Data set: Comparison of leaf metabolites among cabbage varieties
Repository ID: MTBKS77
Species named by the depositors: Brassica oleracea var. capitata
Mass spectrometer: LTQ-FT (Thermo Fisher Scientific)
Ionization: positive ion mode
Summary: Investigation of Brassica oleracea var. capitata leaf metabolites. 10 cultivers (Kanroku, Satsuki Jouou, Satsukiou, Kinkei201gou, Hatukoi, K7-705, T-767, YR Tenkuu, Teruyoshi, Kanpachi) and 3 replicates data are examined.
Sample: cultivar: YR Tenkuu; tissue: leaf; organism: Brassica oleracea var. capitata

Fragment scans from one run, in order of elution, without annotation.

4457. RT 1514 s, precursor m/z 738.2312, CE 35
207.0452:16 208.2109:8 351.1443:11 352.2839:15 369.0917:100 370.1266:87 558.6057:7 684.1795:2

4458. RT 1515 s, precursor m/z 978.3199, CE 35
369.1723:28 408.2762:43 422.7032:10 465.2513:48 511.4527:17 517.2009:7 564.0596:18 619.4850:7
621.2993:24 736.7309:100 787.1367:9 797.0971:14 829.4203:5 834.5533:17 888.3272:17 900.7761:45
941.6191:28 960.4444:17

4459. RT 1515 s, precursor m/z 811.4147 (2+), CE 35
308.2220:2 665.8776:6 666.5442:9 679.8229:25 680.4705:32 681.4112:2 722.8060:15 727.3898:3
728.0231:3 736.5929:100 737.4506:16 787.8774:12 788.5941:11 793.2868:6 793.8967:4 801.7278:5
994.4644:4 1065.5421:7 1066.5627:4 1164.5046:18 1165.5564:11 1166.6017:3 1221.5219:6 1222.6249:5
1223.7329:2

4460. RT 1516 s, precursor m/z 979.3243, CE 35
284.1664:19 313.3309:13 694.6241:24 738.1664:17 755.2227:83 757.3572:57 771.7752:21 904.3659:32
929.6379:26 942.3171:44 961.1747:100

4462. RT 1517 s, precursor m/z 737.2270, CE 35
207.1850:13 351.0337:14 368.9999:100

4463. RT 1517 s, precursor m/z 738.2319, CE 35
207.1343:13 208.1012:6 225.9794:2 351.1272:9 352.1048:11 369.0856:100 370.1044:77 575.4184:5
651.3049:2 667.6246:3 687.9880:2 702.1016:4 714.8895:3 720.0836:2

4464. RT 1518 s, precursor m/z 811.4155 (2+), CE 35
308.1969:3 456.2712:2 666.2170:11 666.9114:2 680.1590:50 680.9153:10 722.6651:8 723.5935:3
727.7172:5 728.3962:2 736.7166:100 737.5185:18 788.1954:20 789.0865:5 793.2381:6 794.0594:8
802.0831:3 994.3698:4 995.3823:2 1065.5039:6 1066.4475:4 1164.5137:12 1165.5702:12 1166.5339:5
1221.7039:4 1222.5645:4

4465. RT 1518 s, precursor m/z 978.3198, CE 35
368.8687:27 433.1817:72 540.5999:47 554.2313:55 655.4606:36 658.6821:86 736.8847:33 753.0822:21
754.5818:35 766.2780:100 779.5389:32 867.1818:40 908.1230:72 941.6118:12 951.1107:24 954.7698:58
959.8869:96 960.9026:16

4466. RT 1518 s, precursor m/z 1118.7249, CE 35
633.9412:100 648.1879:22 721.1127:55 814.3926:27 1103.9200:82

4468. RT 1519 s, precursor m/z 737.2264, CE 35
207.0440:13 351.1132:12 369.0461:100

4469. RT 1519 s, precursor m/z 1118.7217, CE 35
807.5952:30 991.9890:100 1016.5342:71

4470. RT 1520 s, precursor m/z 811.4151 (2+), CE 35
308.1997:3 666.1732:14 667.0820:2 671.5977:2 679.8849:26 680.5937:32 722.6590:12 723.6871:2
727.7147:6 736.6707:100 737.5056:16 787.7982:9 788.5777:14 793.2193:8 794.1343:5 801.6517:3
994.5046:3 1065.4844:9 1066.5212:5 1164.5980:12 1165.5514:11 1166.6226:4 1221.6390:5 1222.5375:5
1223.6750:2

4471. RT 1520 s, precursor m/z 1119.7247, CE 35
432.6577:51 546.9952:49 713.1802:100 802.2100:42 874.4026:63 963.4121:32 1052.6312:40 1075.1931:29
1102.2820:33

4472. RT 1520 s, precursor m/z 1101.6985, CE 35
339.2372:6 372.4474:2 391.2351:2 485.2326:15 486.2388:8 504.2357:3 514.3585:6 536.4734:2
598.2623:3 607.2767:9 632.2942:5 647.2512:31 665.2935:100 745.1075:5 834.3101:3 873.5844:2
891.3461:6 892.3444:10 1043.4325:22 1073.6696:2 1083.6201:26

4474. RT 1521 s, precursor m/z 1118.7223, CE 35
667.1228:41 694.9380:95 893.3896:75 935.9385:100 971.4877:82 1041.8408:37

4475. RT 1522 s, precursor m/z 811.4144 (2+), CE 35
308.2502:4 665.7549:5 666.3576:7 667.0896:2 671.3283:4 680.0301:47 680.9277:11 722.7147:13
723.5578:3 727.6660:3 728.3930:4 736.6140:100 737.5310:20 788.2133:16 788.8641:4 793.5058:8
801.8259:5 994.4728:4 995.4977:2 1065.4073:6 1066.4760:6 1164.5471:17 1165.5447:13 1166.6970:3
1221.5826:7 1222.5535:4

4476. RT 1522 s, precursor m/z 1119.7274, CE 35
639.4623:56 720.1511:16 804.8893:36 957.7815:42 987.0835:100 1074.0276:42 1091.5586:15 1097.1492:68

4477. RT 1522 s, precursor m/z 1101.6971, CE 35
339.2675:6 357.2557:2 391.1476:3 485.2560:20 486.2538:8 504.2685:3 514.1949:3 536.0317:3
598.3298:3 607.3005:10 632.2898:3 647.2257:29 665.2497:100 745.3030:4 834.3678:3 859.4088:3
875.3108:2 891.4216:7 892.4406:5 922.5840:2 970.5157:6 988.3895:4 1043.4861:17 1073.4502:3
1083.6494:31

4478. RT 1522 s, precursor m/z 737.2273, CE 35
207.1077:12 351.1011:13 369.1528:100 719.3013:2 721.8489:2 723.3868:4

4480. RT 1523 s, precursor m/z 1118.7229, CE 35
908.5801:36 965.4412:100

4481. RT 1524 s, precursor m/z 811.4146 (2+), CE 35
308.2352:4 439.0912:3 456.3031:2 538.2006:2 665.8469:7 666.5139:8 680.1254:46 681.0933:11
722.8531:10 727.8520:4 736.6821:100 737.3996:22 738.0093:4 787.8362:5 788.5215:16 793.3134:6
794.1086:6 801.7518:4 994.4311:3 995.5284:3 1065.4917:5 1066.5057:6 1067.3807:2 1164.6503:13
1165.6476:14 1166.6501:4 1221.5420:5 1222.6426:5 1223.6702:2

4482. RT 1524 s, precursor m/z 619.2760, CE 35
287.1895:2 452.1903:38 460.2794:3 495.9501:3 575.2905:100 601.2479:86

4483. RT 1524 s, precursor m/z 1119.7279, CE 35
505.4351:22 609.1458:28 640.9836:8 652.1473:58 668.4875:16 889.8414:100 1086.6147:31 1097.3706:69
1100.7880:13

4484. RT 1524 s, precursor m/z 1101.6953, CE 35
339.3431:5 357.1321:4 372.1574:3 485.3453:18 486.2734:9 504.1722:4 514.2011:4 536.1408:3
598.2952:3 607.3979:11 632.3208:2 647.2794:30 665.2007:100 712.3008:2 745.3358:3 834.3207:3
875.2397:2 891.4448:10 892.4619:5 970.4763:8 988.5295:5 1043.3518:13 1073.5925:3 1083.6403:32

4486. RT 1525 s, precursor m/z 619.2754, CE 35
287.1287:2 452.2356:35 460.3942:4 496.0714:3 575.2009:100 601.2425:88

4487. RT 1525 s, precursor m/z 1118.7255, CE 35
370.9840:14 616.4519:11 632.0157:55 785.9983:43 967.6917:100 1053.3767:49

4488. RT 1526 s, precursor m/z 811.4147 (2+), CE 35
308.2300:2 456.1844:2 666.1304:12 666.9512:3 680.1777:52 681.0222:9 722.7025:12 723.5347:3
727.7504:6 736.6058:100 737.4796:20 788.1581:18 789.0272:6 793.2647:4 794.0903:6 801.7915:5
994.4199:4 995.5300:2 1065.5580:7 1066.5295:4 1164.5066:14 1165.5786:12 1166.6333:4 1221.6008:6
1222.6360:5

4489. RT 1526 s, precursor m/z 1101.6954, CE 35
339.1534:5 357.2097:2 485.3445:21 486.4130:7 504.2942:6 514.3625:4 536.3213:3 598.3076:4
607.3024:9 632.3003:3 647.3798:37 665.3578:100 745.3177:3 778.5166:2 834.4396:2 873.6243:3
891.4553:6 892.4042:8 970.4292:4 988.4622:4 1043.3864:20 1083.5671:29

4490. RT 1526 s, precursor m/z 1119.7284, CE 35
478.2701:5 512.2662:5 614.8755:6 661.6199:3 669.6268:4 751.3688:18 789.8708:7 792.2590:19
809.9592:8 885.0323:3 946.3351:9 972.3540:5 989.3815:5 1103.9215:100

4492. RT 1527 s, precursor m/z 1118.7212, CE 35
760.1645:23 915.0817:33 917.5673:7 935.6532:100 1030.6980:7 1049.3354:28 1090.4818:8

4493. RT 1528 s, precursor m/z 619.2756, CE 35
287.1591:4 452.2364:31 460.2186:4 495.9947:3 557.0739:2 575.1884:100 601.1395:87

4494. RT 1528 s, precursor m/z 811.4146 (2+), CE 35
308.1968:3 456.1674:2 666.0468:11 680.1135:46 681.0038:9 722.7606:14 723.6640:3 727.8342:4
728.5397:3 736.6147:100 737.4614:18 788.0965:18 788.9683:4 793.0831:6 794.0298:5 801.3907:3
802.1507:2 994.5073:3 995.4844:2 1065.4559:5 1066.4990:4 1164.4969:16 1165.5468:10 1166.6106:5
1221.6078:6 1222.6360:4 1223.6547:2

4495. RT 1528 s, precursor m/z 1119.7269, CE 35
465.0587:6 499.2883:5 619.3740:26 715.1046:100 752.3138:41 1006.3640:8 1008.7290:13 1091.7404:8

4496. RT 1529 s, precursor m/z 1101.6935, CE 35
339.2716:7 357.2639:3 372.2554:2 391.3037:3 485.2600:19 486.2141:10 504.2142:5 514.0978:3
536.2310:2 598.3430:4 607.4053:9 632.2872:5 647.2135:32 665.2505:100 745.3038:6 875.3879:3
891.3589:9 892.4091:7 970.5918:5 988.5282:6 1043.4171:21 1073.5226:3 1083.5107:43

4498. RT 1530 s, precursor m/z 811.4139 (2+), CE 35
308.3064:2 538.2708:2 666.1188:18 680.1034:55 680.9022:10 722.6375:13 727.6660:5 728.5041:3
736.6536:100 737.4814:22 788.1437:18 788.9244:5 793.3246:5 794.0718:4 801.6113:5 802.4937:3
994.4520:3 995.4451:2 1065.5227:6 1066.4675:5 1164.5414:16 1165.5723:10 1166.6099:3 1221.6301:6
1222.5148:6

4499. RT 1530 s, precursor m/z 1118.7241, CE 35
450.3961:100 699.0101:46

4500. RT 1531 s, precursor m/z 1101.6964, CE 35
339.2798:5 357.2630:2 372.4116:2 391.3611:3 485.2845:24 486.2413:7 504.2713:3 514.2204:3
598.3755:3 607.3007:10 632.3298:3 647.2606:32 665.2821:100 745.3510:3 833.5391:3 834.4265:2
859.3997:2 875.3040:3 891.5074:8 892.4320:5 970.4456:10 988.4048:2 1043.5444:16 1073.5383:6
1083.6537:34

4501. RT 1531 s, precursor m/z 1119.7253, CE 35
587.1997:21 606.5674:37 825.7500:100 847.2517:40 908.2198:96 913.7000:63 938.9812:72 965.2819:62
1001.5537:66 1008.6719:60 1025.4479:21 1101.8206:94

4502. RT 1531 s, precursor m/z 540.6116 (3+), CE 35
243.0506:19 251.2921:16 271.3203:17 310.0728:17 316.2298:7 317.0206:14 327.1637:5 339.9965:18
371.9693:7 378.1475:38 399.6860:24 407.3345:11 408.1362:20 441.3092:12 442.3579:15 458.4421:44
476.4841:8 482.9639:47 489.3451:65 497.1085:4 522.3404:100 523.3559:19 588.1341:6 642.3094:10
736.4689:85 739.2171:13

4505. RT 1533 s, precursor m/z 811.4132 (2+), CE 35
308.3736:3 666.1361:11 667.1575:4 679.8605:24 680.5006:30 681.6053:2 722.7405:13 723.5022:4
728.1692:5 736.6324:100 737.4719:22 780.2184:2 787.8876:9 788.5106:16 793.3091:6 794.0074:6
801.7130:6 994.4428:3 995.5635:2 1065.5115:5 1066.5007:5 1164.5461:14 1165.4509:11 1166.6367:3
1221.6842:6 1222.6306:7 1223.6050:2
